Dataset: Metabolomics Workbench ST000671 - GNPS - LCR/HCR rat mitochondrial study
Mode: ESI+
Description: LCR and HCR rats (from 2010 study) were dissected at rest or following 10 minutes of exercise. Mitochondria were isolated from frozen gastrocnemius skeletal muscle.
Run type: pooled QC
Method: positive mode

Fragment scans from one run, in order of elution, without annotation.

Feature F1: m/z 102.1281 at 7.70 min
102.1301 (100), 60.0839 (16), 60.0478 (19), 57.0763 (1)

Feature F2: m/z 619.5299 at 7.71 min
619.5341 (100), 601.5453 (31), 601.5145 (57), 527.4755 (8), 337.2818 (10)

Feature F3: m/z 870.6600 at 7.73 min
812.6232 (100), 811.5529 (16), 810.6647 (31), 810.6400 (19), 810.6111 (5), 687.5812 (8), 184.0747 (14)

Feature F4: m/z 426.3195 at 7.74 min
426.3181 (100), 264.2668 (29), 162.9527 (4), 100.1128 (14)

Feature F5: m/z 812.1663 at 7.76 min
812.1564 (75), 809.6545 (60), 809.6224 (15), 793.6840 (22), 788.6732 (31), 787.6601 (26), 752.5839 (53), 751.5797 (19), 750.5798 (17), 652.6116 (14), 628.5895 (41), 628.5676 (9), 627.5869 (17), 184.0725 (100)

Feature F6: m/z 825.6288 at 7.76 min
823.0417 (8), 820.1269 (5), 815.6948 (4), 814.6938 (7), 813.6775 (9), 777.6055 (9), 766.5551 (90), 642.5720 (11), 604.6033 (6), 185.0772 (9), 184.0733 (100)

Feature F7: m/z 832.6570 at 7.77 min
832.6573 (100), 803.1204 (2), 774.6616 (2), 774.6299 (20), 773.5117 (8), 691.6040 (1), 670.6489 (3), 649.5113 (6), 630.6250 (4), 612.6066 (3), 389.3051 (4), 184.0728 (6), 146.9789 (1)

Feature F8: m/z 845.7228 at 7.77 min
845.7199 (18), 787.6655 (100), 184.0737 (17)

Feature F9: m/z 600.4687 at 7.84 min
523.4745 (7), 415.2579 (100), 411.3322 (13), 383.3159 (92), 177.1145 (8)

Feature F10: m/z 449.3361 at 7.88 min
449.3406 (100), 350.3409 (22), 59.0610 (43)

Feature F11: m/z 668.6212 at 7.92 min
668.6219 (100), 100.1142 (4)

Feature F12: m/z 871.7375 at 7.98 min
871.7338 (14), 813.7255 (5), 813.6796 (100), 813.6489 (14), 813.6037 (9), 812.5834 (18), 812.5379 (5), 811.6549 (10), 784.5953 (5), 784.5495 (11), 184.0715 (26)

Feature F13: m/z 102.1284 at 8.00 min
102.1299 (100), 74.1016 (1), 60.0825 (18), 60.0470 (15)

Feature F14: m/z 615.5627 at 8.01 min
615.5689 (39), 580.5289 (100), 579.5364 (10), 579.5041 (14), 578.5531 (14), 341.2891 (5), 314.2747 (13)

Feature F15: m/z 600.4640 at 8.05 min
600.4701 (100), 565.5323 (27), 565.5104 (27), 371.2400 (9), 327.2906 (16), 89.0610 (4)

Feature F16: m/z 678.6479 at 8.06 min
678.6503 (100), 601.5211 (10), 489.3690 (6), 379.2906 (8), 280.2592 (5), 59.0624 (13)

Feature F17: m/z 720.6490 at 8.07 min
720.6525 (100), 660.4909 (13), 603.6259 (1), 603.5999 (1), 602.5964 (6), 579.5338 (18), 370.3446 (1), 369.3538 (1), 322.2176 (1), 321.2032 (4), 263.2514 (2), 262.2531 (2), 100.1133 (18), 83.0865 (3)

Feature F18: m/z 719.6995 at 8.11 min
719.7054 (15), 659.4886 (100), 620.5881 (23), 602.5865 (62), 599.4754 (5), 377.2367 (4), 369.3633 (5), 351.2213 (10), 321.2092 (56), 319.1989 (23), 262.2536 (17)

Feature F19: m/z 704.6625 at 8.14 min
704.6703 (100), 369.3502 (8), 184.0741 (17), 59.0660 (4)

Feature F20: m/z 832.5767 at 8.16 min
832.5859 (100), 829.9360 (3), 774.6288 (3), 773.5239 (7), 773.4901 (1), 649.5613 (1), 649.5423 (7), 649.5134 (5), 448.3459 (1), 413.2764 (1), 385.2711 (2), 355.0658 (1), 184.0711 (6)

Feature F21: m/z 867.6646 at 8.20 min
867.6549 (100), 807.7231 (1), 782.5652 (12), 782.5389 (4), 184.0715 (8)

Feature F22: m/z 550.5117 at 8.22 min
550.5073 (58), 490.2457 (51), 477.4193 (100), 476.4284 (6), 420.3452 (18), 298.3390 (10), 167.0750 (15)

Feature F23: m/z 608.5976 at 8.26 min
608.5924 (34), 590.6302 (4), 590.5912 (100), 254.2374 (5), 250.2531 (10), 236.2355 (23)

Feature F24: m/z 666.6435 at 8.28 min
666.6412 (100), 649.5832 (3), 649.3943 (4), 648.6414 (10), 648.6149 (12), 631.5579 (71), 629.5395 (7), 448.4049 (3), 447.3804 (3), 430.3790 (4), 369.3563 (5), 369.3394 (9), 337.2761 (8), 311.2968 (22)

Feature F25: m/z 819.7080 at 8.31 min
819.7078 (100), 815.6947 (2), 801.7024 (2), 801.5785 (1), 761.5865 (4), 760.5741 (1), 429.2365 (8), 186.0790 (3), 185.0759 (6), 184.0735 (15)

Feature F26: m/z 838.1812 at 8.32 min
779.6099 (7), 778.6081 (100), 655.6188 (4), 654.6148 (71)

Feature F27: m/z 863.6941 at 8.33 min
863.6881 (100), 837.6794 (6), 804.6439 (2), 804.6235 (17), 781.5466 (3), 762.5820 (2), 680.6675 (1), 680.6288 (6), 184.0678 (1)

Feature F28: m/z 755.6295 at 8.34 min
755.6226 (100), 695.4858 (27), 635.4932 (53), 365.1367 (13), 59.0653 (5)

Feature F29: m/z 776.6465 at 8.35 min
776.6462 (100), 716.4983 (5), 716.4819 (2), 716.4508 (5), 591.3513 (2), 591.3317 (2), 477.3631 (2), 385.2662 (2), 185.0792 (1), 184.0751 (26)

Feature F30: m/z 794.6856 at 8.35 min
794.6855 (100), 736.5990 (1), 632.6599 (1), 616.6301 (3), 614.6188 (7), 602.6359 (1), 495.3724 (1), 282.2805 (1), 265.2476 (1), 264.2666 (11), 184.0715 (7), 132.1387 (1)
